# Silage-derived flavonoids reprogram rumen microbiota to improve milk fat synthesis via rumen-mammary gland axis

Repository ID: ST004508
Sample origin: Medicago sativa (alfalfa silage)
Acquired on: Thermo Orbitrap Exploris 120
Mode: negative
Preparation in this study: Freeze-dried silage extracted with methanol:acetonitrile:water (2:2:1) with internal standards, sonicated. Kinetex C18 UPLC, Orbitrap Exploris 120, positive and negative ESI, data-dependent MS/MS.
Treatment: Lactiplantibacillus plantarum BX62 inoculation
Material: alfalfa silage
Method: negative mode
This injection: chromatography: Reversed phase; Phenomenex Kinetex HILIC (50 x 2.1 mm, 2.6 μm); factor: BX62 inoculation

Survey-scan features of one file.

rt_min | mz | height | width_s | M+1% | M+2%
0.39 | 341.119 | 1.6e6 | 2 | - | -
0.39 | 266.123 | 1.5e6 | 2 | - | -
0.39 | 301.113 | 1.3e6 | 3 | - | -
0.39 | 230.972 | 1.3e6 | 3 | - | -
0.39 | 290.072 | 1.3e6 | 3 | - | -
0.39 | 201.037 | 1.2e6 | 3 | - | -
0.39 | 311.181 | 1.1e6 | 2 | - | -
0.39 | 85.029 | 1.1e6 | 29 | - | -
0.39 | 294.118 | 1.1e6 | 2 | - | -
0.39 | 328.123 | 1.0e6 | 3 | - | -
0.40 | 303.071 | 7.8e6 | 3 | 10 | -
0.40 | 154.061 | 6.2e6 | 4 | - | -
0.40 | 261.045 | 4.8e6 | 2 | 9 | -
0.40 | 316.087 | 4.5e6 | 1 | 19 | -
0.40 | 157.036 | 3.8e6 | 3 | - | -
0.40 | 200.067 | 3.7e6 | 3 | - | -
0.40 | 244.058 | 3.4e6 | 1 | - | -
0.40 | 119.034 | 3.3e6 | 4 | - | -
0.40 | 310.113 | 2.6e6 | 3 | - | -
0.40 | 177.040 | 2.1e6 | 3 | - | -
0.40 | 256.022 | 2.1e6 | 2 | - | -
0.40 | 215.004 | 1.6e6 | 2 | - | -
0.40 | 288.093 | 1.4e6 | 2 | - | -
0.40 | 135.066 | 1.2e6 | 2 | - | -
0.40 | 244.030 | 1.0e6 | 4 | - | -
0.40 | 236.076 | 1.0e6 | 5 | - | -
0.41 | 129.019 | 4.4e6 | 11 | - | -
0.41 | 318.103 | 4.3e6 | 1 | - | -
0.41 | 236.059 | 4.2e6 | 3 | - | -
0.41 | 322.113 | 3.8e6 | 2 | - | -
0.41 | 334.080 | 3.6e6 | 2 | - | -
0.41 | 217.118 | 3.3e6 | 3 | - | -
0.41 | 175.060 | 3.2e6 | 3 | - | -
0.41 | 329.108 | 3.2e6 | 3 | - | -
0.41 | 203.103 | 2.3e6 | 3 | - | -
0.41 | 255.107 | 2.1e6 | 2 | - | -
0.41 | 332.065 | 1.8e6 | 2 | - | -
0.41 | 225.097 | 1.7e6 | 3 | - | -
0.41 | 336.060 | 1.7e6 | 2 | - | -
0.41 | 320.082 | 1.6e6 | 2 | - | -
0.41 | 313.113 | 1.5e6 | 3 | - | -
0.41 | 342.121 | 1.4e6 | 2 | - | -
0.41 | 419.043 | 1.4e6 | 2 | - | -
0.41 | 185.056 | 1.3e6 | 3 | - | -
0.41 | 264.108 | 1.2e6 | 2 | - | -
0.41 | 173.092 | 5.5e6 | 2 | 9 | -
0.41 | 243.061 | 5.0e6 | 3 | - | -
0.41 | 206.048 | 3.4e6 | 3 | - | -
0.41 | 292.102 | 3.1e6 | 3 | - | -
0.41 | 149.038 | 3.1e6 | 4 | - | -
0.41 | 257.077 | 3.0e6 | 4 | - | -
0.41 | 148.043 | 2.6e6 | 3 | - | -
0.41 | 178.063 | 2.4e6 | 3 | - | -
0.41 | 332.119 | 2.1e6 | 2 | - | -
0.41 | 265.092 | 1.8e6 | 3 | - | -
0.41 | 346.044 | 1.8e6 | 2 | - | -
0.41 | 415.144 | 1.8e6 | 3 | - | -
0.41 | 401.128 | 1.7e6 | 2 | - | -
0.41 | 335.108 | 1.6e6 | 1 | - | -
0.41 | 142.998 | 1.5e6 | 2 | - | -
0.41 | 330.067 | 1.4e6 | 1 | - | -
0.41 | 181.017 | 1.4e6 | 3 | - | -
0.41 | 349.055 | 1.4e6 | 3 | - | -
0.41 | 351.076 | 1.4e6 | 2 | - | -
0.41 | 435.021 | 1.3e6 | 1 | - | -
0.41 | 203.066 | 1.3e6 | 3 | - | -
0.41 | 343.123 | 1.2e6 | 3 | - | -
0.41 | 325.113 | 1.2e6 | 3 | - | -
0.41 | 158.045 | 1.2e6 | 3 | - | -
0.41 | 355.123 | 1.1e6 | 2 | - | -
0.41 | 244.129 | 1.1e6 | 3 | - | -
0.41 | 256.129 | 1.1e6 | 3 | - | -
0.41 | 211.108 | 1.0e6 | 4 | - | -
0.41 | 363.139 | 9.8e5 | 1 | - | -
0.42 | 215.103 | 7.0e6 | 2 | - | -
0.42 | 297.081 | 3.9e6 | 2 | - | -
0.42 | 163.060 | 3.5e6 | 5 | - | -
0.42 | 359.118 | 3.2e6 | 3 | 18 | -
0.42 | 367.054 | 3.2e6 | 2 | - | -
0.42 | 252.979 | 2.6e6 | 2 | - | -
0.42 | 224.078 | 1.8e6 | 3 | - | -
0.42 | 231.134 | 1.8e6 | 3 | - | -
0.42 | 183.006 | 1.6e6 | 3 | - | -
0.42 | 365.087 | 1.6e6 | 3 | - | -
0.42 | 204.050 | 1.4e6 | 8 | - | -
0.42 | 349.092 | 1.2e6 | 4 | - | -
0.42 | 436.138 | 1.1e6 | 6 | - | -
0.43 | 245.113 | 6.3e6 | 6 | 11 | -
0.43 | 251.076 | 4.9e6 | 3 | 12 | -
0.43 | 218.066 | 4.5e6 | 4 | 12 | -
0.43 | 291.088 | 4.4e6 | 4 | - | -
0.43 | 327.092 | 3.1e6 | 3 | - | -
0.43 | 348.096 | 3.0e6 | 2 | - | -
0.43 | 71.013 | 2.5e6 | 10 | - | -
0.43 | 231.966 | 2.5e6 | 2 | - | -
0.43 | 235.081 | 2.2e6 | 3 | - | -
0.43 | 398.075 | 2.1e6 | 2 | - | -
0.43 | 229.082 | 2.0e6 | 3 | - | -
0.43 | 199.071 | 1.8e6 | 3 | - | -
0.43 | 216.993 | 1.5e6 | 3 | - | -
0.43 | 389.128 | 1.5e6 | 4 | - | -
0.43 | 217.082 | 1.3e6 | 3 | - | -
0.43 | 308.053 | 1.1e6 | 3 | - | -
0.43 | 374.144 | 1.1e6 | 2 | - | -
0.43 | 253.129 | 1.1e6 | 4 | - | -
0.43 | 290.091 | 1.0e6 | 4 | - | -
0.43 | 305.067 | 1.0e6 | 2 | - | -
0.43 | 174.076 | 8.2e6 | 3 | 11 | -
0.43 | 305.116 | 6.3e6 | 6 | - | -
0.43 | 267.145 | 3.2e6 | 5 | 17 | -
0.43 | 231.098 | 2.1e6 | 6 | - | -
0.43 | 150.042 | 1.7e6 | 3 | - | -
0.43 | 215.139 | 1.3e6 | 3 | - | -
0.43 | 204.087 | 1.1e6 | 6 | - | -
0.43 | 253.998 | 1.0e6 | 2 | - | -
0.43 | 399.094 | 9.9e5 | 1 | - | -
0.44 | 301.078 | 6.6e6 | 2 | 10 | -
0.44 | 259.129 | 5.4e6 | 5 | 14 | -
0.44 | 190.071 | 3.9e6 | 3 | - | -
0.44 | 335.028 | 2.8e6 | 2 | - | -
0.44 | 249.097 | 2.3e6 | 3 | - | -
0.44 | 244.997 | 2.2e6 | 3 | - | -
0.44 | 229.019 | 1.4e6 | 2 | - | -
0.44 | 174.040 | 1.1e6 | 9 | - | -
0.44 | 353.107 | 1.0e6 | 3 | - | -
0.44 | 323.097 | 2.3e6 | 3 | - | -
0.44 | 269.052 | 1.5e6 | 3 | - | -
0.44 | 343.087 | 1.3e6 | 3 | - | -
0.44 | 268.129 | 1.2e6 | 4 | - | -
0.44 | 198.040 | 1.1e6 | 3 | - | -
0.44 | 234.097 | 1.0e6 | 4 | - | -
0.45 | 173.008 | 3.3e6 | 8 | - | -
0.45 | 262.128 | 2.7e6 | 4 | - | -
0.45 | 363.023 | 2.4e6 | 2 | - | -
0.45 | 157.013 | 1.1e6 | 3 | - | -
0.45 | 142.050 | 5.5e6 | 4 | 8 | -
0.45 | 391.018 | 3.6e6 | 2 | - | -
0.45 | 311.097 | 2.5e6 | 3 | - | -
0.45 | 272.992 | 1.2e6 | 3 | - | -
0.45 | 257.014 | 1.2e6 | 2 | - | -
0.45 | 423.044 | 1.0e6 | 3 | - | -
0.46 | 367.123 | 5.7e6 | 3 | 14 | -
0.46 | 276.108 | 2.5e6 | 3 | - | -
0.46 | 305.027 | 2.4e6 | 5 | - | -
0.46 | 188.055 | 1.9e6 | 8 | - | -
0.46 | 312.155 | 1.3e6 | 3 | - | -
0.46 | 188.092 | 1.2e6 | 3 | - | -
0.47 | 147.066 | 5.5e6 | 8 | - | -
0.47 | 320.134 | 3.9e6 | 4 | 12 | -
0.47 | 182.045 | 3.2e6 | 5 | - | -
0.47 | 340.150 | 2.3e6 | 3 | - | -
0.47 | 181.097 | 1.6e6 | 4 | - | -
0.47 | 149.054 | 1.5e6 | 10 | - | -
0.47 | 439.107 | 1.4e6 | 3 | - | -
0.47 | 288.011 | 1.3e6 | 3 | - | -
0.47 | 316.150 | 1.2e6 | 3 | - | -
0.47 | 205.034 | 1.0e6 | 12 | - | -
0.47 | 202.071 | 2.0e6 | 7 | - | -
0.48 | 274.092 | 6.3e6 | 3 | 14 | -
0.48 | 340.186 | 1.7e6 | 3 | - | -
0.48 | 144.066 | 1.7e6 | 4 | - | -
0.48 | 133.014 | 1.6e6 | 15 | - | -
0.48 | 197.045 | 1.3e6 | 3 | - | -
0.48 | 229.155 | 1.2e6 | 5 | - | -
0.48 | 205.071 | 1.1e6 | 4 | - | -
0.48 | 186.076 | 1.0e6 | 4 | - | -
0.48 | 145.050 | 1.0e6 | 4 | - | -
0.49 | 291.107 | 5.1e6 | 4 | - | -
0.49 | 223.045 | 1.7e6 | 13 | - | -
0.49 | 180.066 | 8.0e6 | 6 | - | -
0.49 | 324.165 | 3.4e6 | 8 | 17 | -
0.49 | 167.011 | 1.3e6 | 8 | - | -
0.49 | 303.988 | 1.2e6 | 5 | - | -
0.49 | 217.011 | 1.0e6 | 3 | - | -
0.49 | 396.125 | 9.8e5 | 3 | - | -
0.51 | 307.034 | 2.2e6 | 3 | - | -
0.51 | 224.078 | 1.7e6 | 3 | - | -
0.51 | 170.023 | 1.5e6 | 3 | - | -
0.51 | 112.985 | 1.3e6 | 6 | - | -
0.51 | 389.155 | 1.2e6 | 7 | - | -
0.51 | 215.055 | 1.0e6 | 3 | - | -
0.51 | 238.057 | 9.9e5 | 5 | - | -
0.52 | 117.074 | 1.5e6 | 4 | - | -
0.52 | 149.053 | 1.1e6 | 5 | - | -
0.53 | 156.066 | 5.4e6 | 8 | - | -
0.53 | 159.066 | 2.0e6 | 10 | - | -
0.53 | 310.176 | 2.7e6 | 3 | 17 | -
0.53 | 198.076 | 1.5e6 | 5 | - | -
0.53 | 382.080 | 1.4e6 | 5 | - | -
0.53 | 410.075 | 1.0e6 | 5 | - | -
0.55 | 438.070 | 9.9e5 | 5 | - | -
0.56 | 89.032 | 1.3e6 | 3 | - | -
0.58 | 117.055 | 1.6e6 | 2 | - | -
0.58 | 257.027 | 2.4e6 | 4 | 10 | -
0.58 | 254.095 | 2.2e6 | 49 | - | -
0.58 | 289.053 | 1.2e6 | 6 | - | -
0.58 | 151.061 | 1.2e6 | 146 | - | -
0.59 | 117.014 | 2.3e6 | 2 | - | -
0.62 | 219.077 | 6.8e6 | 3 | 13 | -
0.62 | 312.108 | 3.7e6 | 2 | 15 | -
